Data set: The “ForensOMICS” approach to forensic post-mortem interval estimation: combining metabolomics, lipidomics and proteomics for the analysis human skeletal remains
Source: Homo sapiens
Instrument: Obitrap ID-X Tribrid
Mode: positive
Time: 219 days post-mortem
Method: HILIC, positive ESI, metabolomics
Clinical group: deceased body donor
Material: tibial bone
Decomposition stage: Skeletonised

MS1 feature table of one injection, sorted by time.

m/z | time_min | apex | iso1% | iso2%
354.3359 | 1.76 | 1.2e5 | - | -
322.2942 | 1.77 | 3.0e5 | - | -
584.3562 | 1.77 | 2.9e5 | - | -
452.3574 | 1.77 | 2.8e5 | - | -
336.3251 | 1.77 | 2.8e5 | - | -
157.0490 | 1.77 | 2.6e5 | - | -
909.5520 | 1.77 | 2.5e5 | - | -
299.1091 | 1.77 | 2.2e5 | - | -
688.9840 | 1.77 | 1.9e5 | - | -
642.5124 | 1.77 | 1.8e5 | - | -
443.3335 | 1.77 | 1.8e5 | - | -
321.2413 | 1.77 | 1.7e5 | - | -
407.3360 | 1.77 | 1.7e5 | - | -
540.3304 | 1.77 | 1.7e5 | - | -
356.2789 | 1.77 | 1.7e5 | - | -
607.0931 | 1.77 | 1.6e5 | - | -
352.3054 | 1.77 | 1.6e5 | - | -
414.3208 | 1.77 | 1.5e5 | - | -
714.5380 | 1.77 | 1.5e5 | 54 | -
400.3050 | 1.77 | 1.5e5 | - | -
546.3985 | 1.77 | 1.3e5 | - | -
409.3709 | 1.77 | 1.3e5 | - | -
458.3469 | 1.77 | 1.3e5 | - | -
549.0609 | 1.77 | 1.3e5 | - | -
335.2783 | 1.77 | 1.0e5 | - | -
857.5959 | 1.77 | 1.0e5 | 97 | -
628.4615 | 1.78 | 2.9e5 | - | -
322.1850 | 1.78 | 2.5e5 | - | -
488.3571 | 1.78 | 2.2e5 | - | -
444.3313 | 1.78 | 2.1e5 | - | -
291.2158 | 1.78 | 2.1e5 | - | -
502.3729 | 1.78 | 2.0e5 | - | -
173.1529 | 1.78 | 1.9e5 | - | -
487.3596 | 1.78 | 1.1e5 | - | -
636.7777 | 1.78 | 9.5e4 | - | -
531.3853 | 1.78 | 7.8e4 | - | -
294.2629 | 1.79 | 1.9e5 | - | -
192.1376 | 1.79 | 6.8e4 | - | -
672.4878 | 1.80 | 2.3e5 | - | -
996.6014 | 1.80 | 2.0e5 | - | -
716.5149 | 1.80 | 1.7e5 | - | -
251.1843 | 1.80 | 1.6e5 | - | -
177.1128 | 1.80 | 1.5e5 | - | -
295.2259 | 1.80 | 1.4e5 | - | -
908.7021 | 1.80 | 1.0e5 | - | -
769.0384 | 1.81 | 2.2e5 | - | -
821.5958 | 1.81 | 1.5e5 | - | -
533.7163 | 1.81 | 1.4e5 | - | -
799.5537 | 1.81 | 1.0e5 | - | -
297.2414 | 1.81 | 9.0e4 | - | -
616.4863 | 1.83 | 1.8e5 | - | -
710.4947 | 1.84 | 2.9e5 | 72 | -
532.3832 | 1.84 | 2.6e5 | - | -
524.3206 | 1.84 | 2.5e5 | - | -
100.5207 | 1.84 | 2.4e5 | - | -
848.6287 | 1.84 | 2.3e5 | - | -
634.4508 | 1.84 | 2.3e5 | - | -
576.4092 | 1.84 | 2.2e5 | - | -
967.7215 | 1.84 | 2.2e5 | - | -
804.6015 | 1.84 | 2.1e5 | - | -
100.5227 | 1.84 | 2.0e5 | - | -
776.5704 | 1.84 | 2.0e5 | - | -
732.5086 | 1.84 | 2.0e5 | - | -
480.2948 | 1.84 | 1.8e5 | - | -
976.7489 | 1.84 | 1.8e5 | - | -
754.5219 | 1.84 | 1.6e5 | - | -
997.6060 | 1.84 | 1.6e5 | - | -
678.4769 | 1.84 | 1.5e5 | - | -
110.3044 | 1.84 | 1.4e5 | - | -
115.1962 | 1.84 | 1.4e5 | - | -
105.4146 | 1.84 | 1.3e5 | - | -
100.6323 | 1.84 | 1.3e5 | - | -
791.0500 | 1.84 | 1.2e5 | - | -
440.4201 | 1.84 | 1.1e5 | - | -
100.6341 | 1.84 | 1.1e5 | - | -
102.2998 | 1.84 | 1.1e5 | - | -
110.4159 | 1.84 | 9.0e4 | - | -
118.0858 | 1.84 | 8.0e4 | - | -
559.4179 | 1.85 | 2.8e5 | - | -
585.4418 | 1.85 | 2.7e5 | - | -
768.5367 | 1.85 | 2.7e5 | - | -
217.1614 | 1.85 | 2.4e5 | - | -
551.3442 | 1.85 | 1.9e5 | - | -
105.4125 | 1.85 | 1.8e5 | - | -
937.5689 | 1.85 | 1.7e5 | - | -
573.3569 | 1.85 | 1.4e5 | - | -
760.5401 | 1.85 | 1.3e5 | - | -
101.0593 | 1.85 | 1.3e5 | - | -
105.5259 | 1.85 | 1.0e5 | - | -
105.5243 | 1.85 | 9.6e4 | - | -
344.2257 | 1.86 | 3.0e5 | - | -
620.4355 | 1.86 | 2.7e5 | - | -
541.4173 | 1.86 | 2.4e5 | 55 | -
499.8724 | 1.86 | 1.2e5 | - | -
235.1897 | 1.87 | 2.1e5 | - | -
507.3943 | 1.87 | 1.9e5 | - | -
952.7279 | 1.87 | 1.8e5 | - | -
722.5049 | 1.87 | 1.3e5 | - | -
110.3065 | 1.87 | 1.1e5 | - | -
657.4027 | 1.88 | 1.7e5 | - | -
102.2981 | 1.88 | 1.0e5 | - | -
595.8706 | 1.89 | 1.2e5 | - | -
131.8504 | 1.89 | 7.8e4 | - | -
107.1899 | 1.90 | 6.2e4 | - | -
499.3128 | 1.91 | 1.9e5 | - | -
820.5967 | 1.91 | 1.7e5 | - | -
609.4351 | 1.92 | 2.4e5 | - | -
120.0880 | 1.92 | 1.8e5 | - | -
103.9552 | 1.92 | 1.5e5 | - | -
448.3364 | 1.93 | 2.2e5 | - | -
980.5919 | 1.93 | 1.9e5 | - | -
142.8587 | 1.93 | 1.4e5 | - | -
124.9797 | 1.93 | 1.4e5 | - | -
142.8562 | 1.94 | 9.3e4 | - | -
521.3260 | 1.95 | 2.5e5 | - | -
470.3484 | 1.95 | 2.1e5 | - | -
543.8403 | 1.95 | 1.8e5 | - | -
153.8623 | 1.95 | 1.6e5 | - | -
153.8655 | 1.95 | 1.6e5 | - | -
153.9908 | 1.95 | 1.3e5 | - | -
637.1131 | 1.95 | 2.4e5 | - | -
134.7633 | 1.95 | 1.6e5 | - | -
146.9798 | 1.96 | 2.9e5 | - | -
159.3689 | 1.96 | 2.4e5 | - | -
264.0590 | 1.97 | 1.7e5 | - | -
159.3655 | 1.98 | 1.3e5 | - | -
612.4254 | 1.99 | 3.0e5 | - | -
946.1499 | 1.99 | 2.7e5 | - | -
587.3648 | 1.99 | 2.5e5 | - | -
164.8726 | 1.99 | 2.4e5 | - | -
164.8686 | 1.99 | 2.2e5 | - | -
227.1633 | 1.99 | 1.9e5 | - | -
164.9941 | 1.99 | 1.7e5 | - | -
876.5288 | 2.00 | 2.9e5 | - | -
636.9505 | 2.00 | 2.7e5 | - | -
170.5011 | 2.00 | 1.6e5 | - | -
170.4973 | 2.00 | 1.6e5 | - | -
683.9691 | 2.01 | 2.6e5 | - | -
175.8751 | 2.01 | 1.8e5 | - | -
696.4983 | 2.02 | 2.8e5 | - | -
724.0183 | 2.02 | 2.5e5 | - | -
170.3759 | 2.02 | 2.5e5 | - | -
175.8793 | 2.02 | 2.5e5 | - | -
452.3575 | 2.02 | 2.1e5 | - | -
161.3683 | 2.02 | 1.3e5 | - | -
658.9638 | 2.03 | 2.5e5 | - | -
702.5017 | 2.05 | 2.9e5 | - | -
181.3826 | 2.05 | 2.0e5 | - | -
172.3752 | 2.05 | 1.9e5 | - | -
186.8815 | 2.06 | 2.3e5 | - | -
187.0070 | 2.06 | 2.2e5 | - | -
718.5117 | 2.06 | 2.2e5 | - | -
186.8861 | 2.06 | 2.1e5 | - | -
747.0278 | 2.06 | 1.9e5 | - | -
768.5415 | 2.09 | 2.2e5 | - | -
805.5716 | 2.10 | 2.9e5 | 103 | -
504.0217 | 2.10 | 2.2e5 | - | -
535.3337 | 2.10 | 2.8e5 | - | -
237.1689 | 2.10 | 2.3e5 | - | -
579.8613 | 2.12 | 2.9e5 | - | -
578.9180 | 2.12 | 2.4e5 | - | -
515.3632 | 2.13 | 2.3e5 | - | -
586.7426 | 2.14 | 2.5e5 | - | -
295.1526 | 2.14 | 2.1e5 | - | -
643.4049 | 2.15 | 2.9e5 | - | -
816.6391 | 2.15 | 2.9e5 | - | -
100.2355 | 2.15 | 2.8e5 | - | -
577.4009 | 2.15 | 2.7e5 | - | -
894.1265 | 2.15 | 2.6e5 | - | -
100.2375 | 2.15 | 2.4e5 | - | -
798.5540 | 2.15 | 2.4e5 | - | -
221.1377 | 2.15 | 2.3e5 | - | -
680.8059 | 2.15 | 2.2e5 | - | -
742.5161 | 2.15 | 2.1e5 | - | -
850.5960 | 2.15 | 2.0e5 | - | -
834.5812 | 2.15 | 2.0e5 | - | -
772.6108 | 2.15 | 1.8e5 | - | -
266.1952 | 2.15 | 1.8e5 | - | -
367.2094 | 2.15 | 1.7e5 | - | -
198.1481 | 2.17 | 2.0e5 | - | -
544.3798 | 2.17 | 2.0e5 | 121 | -
631.4445 | 2.17 | 1.8e5 | - | -
559.0549 | 2.17 | 1.6e5 | - | -
215.1247 | 2.17 | 1.5e5 | - | -
172.1325 | 2.17 | 8.8e4 | - | -
268.1743 | 2.18 | 2.1e5 | - | -
195.1373 | 2.18 | 1.7e5 | - | -
195.1121 | 2.18 | 7.1e4 | - | -
225.1227 | 2.18 | 7.0e4 | - | -
808.5552 | 2.18 | 6.9e4 | - | -
102.6258 | 2.18 | 6.4e4 | - | -
283.1509 | 2.19 | 1.6e5 | - | -
269.1735 | 2.19 | 8.1e4 | - | -
149.0227 | 2.19 | 7.5e4 | - | -
103.9551 | 2.19 | 6.8e4 | - | -
601.4160 | 2.20 | 2.8e5 | - | -
329.0039 | 2.20 | 1.2e5 | - | -
220.0960 | 2.20 | 1.0e5 | - | -
120.0551 | 2.20 | 8.5e4 | - | -
102.6276 | 2.20 | 5.1e4 | - | -
688.4819 | 2.21 | 1.5e5 | 108 | -
384.2223 | 2.21 | 1.5e5 | - | -
340.3566 | 2.21 | 1.1e5 | - | -
165.1115 | 2.21 | 9.8e4 | - | -
102.6816 | 2.21 | 6.9e4 | - | -
232.1533 | 2.22 | 6.0e4 | - | -
299.3491 | 2.23 | 2.4e5 | - | -
327.0068 | 2.23 | 1.2e5 | - | -
584.7455 | 2.23 | 1.2e5 | - | -
574.0644 | 2.23 | 1.1e5 | - | -
217.0964 | 2.23 | 1.0e5 | - | -
948.1620 | 2.23 | 8.7e4 | - | -
926.1432 | 2.23 | 8.5e4 | - | -
611.0512 | 2.23 | 7.9e4 | - | -
203.0806 | 2.24 | 1.9e5 | - | -
631.1032 | 2.24 | 1.3e5 | - | -
851.5778 | 2.24 | 1.2e5 | 78 | -
829.5657 | 2.24 | 1.2e5 | 75 | -
614.0977 | 2.24 | 1.1e5 | - | -
287.1592 | 2.24 | 1.0e5 | - | -
630.4399 | 2.24 | 7.0e4 | - | -
102.6833 | 2.24 | 5.2e4 | - | -
284.3302 | 2.25 | 1.9e5 | - | -
710.9969 | 2.25 | 1.6e5 | - | -
342.3722 | 2.25 | 1.4e5 | - | -
231.1120 | 2.25 | 8.8e4 | - | -
652.9554 | 2.25 | 7.2e4 | - | -
105.0736 | 2.25 | 4.7e4 | - | -
105.0716 | 2.25 | 4.4e4 | - | -
573.7297 | 2.26 | 1.8e5 | - | -
674.9680 | 2.26 | 1.5e5 | 67 | -
186.1117 | 2.26 | 1.4e5 | - | -
687.4303 | 2.26 | 1.4e5 | - | -
201.1090 | 2.26 | 1.2e5 | - | -
674.4668 | 2.26 | 8.8e4 | - | -
773.6155 | 2.26 | 8.1e4 | - | -
101.0685 | 2.26 | 4.5e4 | - | -
732.5082 | 2.27 | 1.9e5 | - | -
645.7823 | 2.27 | 1.0e5 | - | -
286.3094 | 2.27 | 7.6e4 | - | -
606.7498 | 2.27 | 5.1e4 | - | -
613.7619 | 2.28 | 2.9e5 | - | -
911.6258 | 2.28 | 2.7e5 | - | -
817.6419 | 2.28 | 1.4e5 | - | -
592.0754 | 2.28 | 9.9e4 | - | -
646.9683 | 2.28 | 9.2e4 | - | -
589.0745 | 2.28 | 8.9e4 | - | -
663.4525 | 2.28 | 7.5e4 | - | -
384.2952 | 2.28 | 6.9e4 | - | -
408.3674 | 2.28 | 6.6e4 | - | -
636.1024 | 2.28 | 6.5e4 | - | -
280.0593 | 2.28 | 6.0e4 | - | -
733.0101 | 2.29 | 2.0e5 | - | -
788.6070 | 2.29 | 1.2e5 | - | -
861.6679 | 2.29 | 1.1e5 | - | -
308.3301 | 2.29 | 8.1e4 | - | -
567.6945 | 2.29 | 8.0e4 | - | -
660.7959 | 2.29 | 7.8e4 | - | -
187.1257 | 2.29 | 4.6e4 | - | -
754.5204 | 2.30 | 2.9e5 | 97 | -
134.0628 | 2.30 | 2.7e5 | - | -
665.4175 | 2.30 | 2.4e5 | - | -
535.9003 | 2.30 | 2.3e5 | - | -
282.0750 | 2.30 | 2.0e5 | - | -
992.7422 | 2.30 | 1.9e5 | 60 | -
749.0362 | 2.30 | 1.7e5 | - | -
684.5601 | 2.30 | 1.6e5 | - | -
696.9811 | 2.30 | 1.4e5 | - | -
588.4052 | 2.30 | 1.4e5 | 68 | -
228.2677 | 2.30 | 1.4e5 | - | -
580.4275 | 2.30 | 1.4e5 | - | -
744.5810 | 2.30 | 1.4e5 | - | -
482.4037 | 2.30 | 1.4e5 | - | -
705.0107 | 2.30 | 1.3e5 | - | -
955.6535 | 2.30 | 1.3e5 | - | -
652.4094 | 2.30 | 1.2e5 | - | -
873.5912 | 2.30 | 1.2e5 | 95 | -
949.7193 | 2.30 | 1.2e5 | - | -
570.4559 | 2.30 | 1.1e5 | - | -
506.3914 | 2.30 | 1.1e5 | - | -
696.4357 | 2.30 | 1.1e5 | - | -
478.9738 | 2.30 | 1.1e5 | - | -
446.2944 | 2.30 | 1.0e5 | - | -
393.2094 | 2.30 | 9.9e4 | - | -
612.5025 | 2.30 | 9.8e4 | - | -
735.0197 | 2.30 | 8.6e4 | - | -
267.1791 | 2.30 | 8.2e4 | - | -
437.2348 | 2.30 | 8.1e4 | - | -
229.1037 | 2.30 | 7.7e4 | - | -
568.4766 | 2.30 | 7.6e4 | - | -
481.2609 | 2.30 | 7.4e4 | - | -
565.3597 | 2.30 | 7.4e4 | - | -
895.6038 | 2.30 | 7.4e4 | - | -
877.6627 | 2.30 | 7.4e4 | - | -
594.9450 | 2.30 | 7.2e4 | - | -
656.5292 | 2.30 | 7.2e4 | - | -
614.4818 | 2.30 | 7.1e4 | - | -
556.4403 | 2.30 | 6.0e4 | - | -
401.2613 | 2.30 | 5.6e4 | - | -
274.2730 | 2.30 | 5.2e4 | - | -
258.2781 | 2.31 | 2.4e5 | - | -
776.5343 | 2.31 | 2.1e5 | 99 | -
555.3520 | 2.31 | 1.0e5 | - | -
621.8927 | 2.31 | 8.8e4 | - | -
700.5546 | 2.31 | 8.7e4 | - | -
151.0860 | 2.31 | 6.6e4 | - | -
225.1226 | 2.31 | 5.3e4 | - | -
718.4923 | 2.32 | 1.5e5 | 68 | -
183.1121 | 2.32 | 7.9e4 | - | -
740.4621 | 2.32 | 7.8e4 | - | -
602.9422 | 2.32 | 6.8e4 | - | -
346.2762 | 2.32 | 6.4e4 | - | -
166.1221 | 2.32 | 6.0e4 | - | -
371.2272 | 2.32 | 5.9e4 | - | -
965.7152 | 2.32 | 5.6e4 | - | -
394.2481 | 2.33 | 1.7e5 | - | -
608.3834 | 2.33 | 1.7e5 | - | -
798.5471 | 2.33 | 1.6e5 | 84 | -
149.0703 | 2.33 | 1.1e5 | - | -
139.0860 | 2.33 | 7.0e4 | - | -
137.0703 | 2.33 | 4.8e4 | - | -
491.3729 | 2.34 | 2.5e5 | - | -
164.0812 | 2.34 | 1.8e5 | - | -
286.2732 | 2.34 | 1.5e5 | - | -
762.5195 | 2.34 | 1.4e5 | 57 | -
905.6937 | 2.34 | 1.3e5 | - | -
660.9841 | 2.34 | 1.2e5 | - | -
620.4900 | 2.34 | 1.2e5 | - | -
820.5608 | 2.34 | 1.1e5 | 68 | -
603.0811 | 2.34 | 9.8e4 | 114 | -
553.0517 | 2.34 | 9.0e4 | 91 | -
572.9315 | 2.34 | 8.6e4 | - | -
349.1826 | 2.34 | 8.0e4 | - | -
617.7564 | 2.34 | 7.6e4 | - | -
921.6883 | 2.34 | 6.8e4 | - | -
480.4246 | 2.34 | 6.5e4 | - | -
837.0884 | 2.34 | 6.4e4 | - | -
785.5380 | 2.34 | 6.2e4 | - | -
227.1383 | 2.34 | 5.4e4 | - | -
149.0228 | 2.34 | 5.3e4 | - | -
125.0705 | 2.34 | 5.1e4 | - | -
436.3987 | 2.34 | 4.8e4 | - | -
309.2260 | 2.34 | 4.8e4 | - | -
258.1440 | 2.34 | 4.4e4 | - | -
128.0702 | 2.34 | 4.0e4 | - | -
279.1583 | 2.35 | 5.4e4 | - | -
784.5323 | 2.35 | 5.0e4 | - | -
328.2656 | 2.35 | 4.5e4 | - | -
166.0494 | 2.35 | 3.9e4 | - | -
244.2052 | 2.36 | 1.6e5 | - | -
567.7268 | 2.36 | 6.9e4 | 77 | -
582.4018 | 2.37 | 1.0e5 | 62 | -
255.1331 | 2.37 | 5.5e4 | - | -
999.6793 | 2.37 | 5.4e4 | - | -
135.0548 | 2.37 | 4.4e4 | - | -
592.4593 | 2.38 | 1.1e5 | - | -
273.1438 | 2.39 | 1.7e5 | - | -
295.1257 | 2.39 | 8.4e4 | - | -
618.0911 | 2.39 | 7.2e4 | - | -
797.9973 | 2.39 | 6.0e4 | - | -
165.1017 | 2.39 | 5.5e4 | - | -
397.2131 | 2.39 | 4.8e4 | - | -
632.4319 | 2.39 | 4.7e4 | 131 | -
102.1273 | 2.39 | 4.3e4 | - | -
348.2374 | 2.39 | 4.3e4 | - | -
599.3780 | 2.40 | 1.1e5 | - | -
597.0773 | 2.40 | 4.6e4 | 94 | -
202.0857 | 2.40 | 4.0e4 | - | -
725.8341 | 2.41 | 1.3e5 | - | -
564.0703 | 2.41 | 4.9e4 | - | -
265.2631 | 2.41 | 4.8e4 | - | -
559.1379 | 2.42 | 1.3e5 | - | -
325.1610 | 2.42 | 7.0e4 | - | -
611.7527 | 2.42 | 6.8e4 | 73 | -
690.9948 | 2.42 | 5.9e4 | - | -
804.4874 | 2.42 | 5.0e4 | - | -
590.4438 | 2.42 | 4.9e4 | - | -
820.0104 | 2.42 | 4.3e4 | - | -
754.5163 | 2.43 | 2.5e5 | - | -
570.1444 | 2.43 | 1.6e5 | - | -
569.8934 | 2.43 | 1.5e5 | 63 | -
558.8866 | 2.43 | 8.1e4 | 92 | -
274.2732 | 2.43 | 3.7e4 | - | -
229.1539 | 2.44 | 1.5e5 | - | -
225.1227 | 2.44 | 4.7e4 | - | -
169.1217 | 2.44 | 4.2e4 | - | -
172.0962 | 2.45 | 1.7e5 | - | -
580.8996 | 2.45 | 1.1e5 | 91 | -
668.9819 | 2.45 | 6.4e4 | - | -
211.1433 | 2.45 | 5.9e4 | - | -
127.0497 | 2.45 | 5.6e4 | - | -
552.1298 | 2.45 | 5.0e4 | - | -
688.4334 | 2.45 | 4.9e4 | - | -
784.4879 | 2.45 | 4.4e4 | - | -
425.3104 | 2.45 | 4.4e4 | - | -
581.1508 | 2.46 | 1.6e5 | 37 | -
744.5032 | 2.46 | 1.5e5 | 137 | -
170.1169 | 2.46 | 1.1e5 | - | -
591.9064 | 2.46 | 1.1e5 | - | -
251.1358 | 2.46 | 8.7e4 | - | -
